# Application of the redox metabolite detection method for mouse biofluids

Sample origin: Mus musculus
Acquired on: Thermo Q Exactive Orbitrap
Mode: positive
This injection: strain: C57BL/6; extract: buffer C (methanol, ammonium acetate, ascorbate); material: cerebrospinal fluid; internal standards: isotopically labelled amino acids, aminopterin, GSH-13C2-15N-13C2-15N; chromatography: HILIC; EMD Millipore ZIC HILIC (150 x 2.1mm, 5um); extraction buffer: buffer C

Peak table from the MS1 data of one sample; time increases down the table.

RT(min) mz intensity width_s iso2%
19.83 142.086 2.1e4 9 -
19.83 217.180 2.1e4 44 -
19.83 794.265 2.0e4 11 -
19.83 116.016 2.0e4 14 -
19.86 173.078 2.6e4 9 -
19.86 666.820 2.1e4 15 -
19.88 763.265 2.3e4 9 -
19.88 114.111 1.9e4 12 -
19.88 116.071 1.9e4 18 -
19.91 261.120 2.7e4 15 -
19.91 145.122 2.1e4 11 -
19.93 604.794 4.4e4 24 -
19.93 930.729 3.4e4 8 -
19.93 403.231 2.6e4 20 -
19.93 172.097 2.2e4 11 -
19.96 551.812 6.0e4 12 -
19.96 637.778 3.7e4 12 -
19.96 794.754 2.3e4 11 -
19.96 223.096 2.0e4 17 -
19.96 141.066 1.8e4 9 -
19.98 626.788 3.6e4 27 -
19.98 774.743 3.0e4 14 -
19.98 189.148 2.4e4 15 -
19.98 550.814 2.0e4 20 -
20.01 690.762 3.3e4 18 -
20.03 695.786 3.1e4 8 -
20.03 633.783 2.9e4 11 -
20.03 821.759 2.7e4 8 -
20.03 332.999 2.6e4 39 -
20.03 560.796 2.3e4 8 -
20.03 600.813 1.9e4 6 -
20.03 657.777 1.9e4 11 -
20.03 398.872 1.8e4 20 -
20.03 237.169 1.7e4 15 -
20.06 549.804 4.0e4 14 -
20.06 613.778 2.9e4 11 -
20.08 559.799 3.3e4 8 -
20.08 664.786 2.7e4 9 -
20.08 478.837 2.3e4 17 -
20.08 247.226 1.8e4 14 -
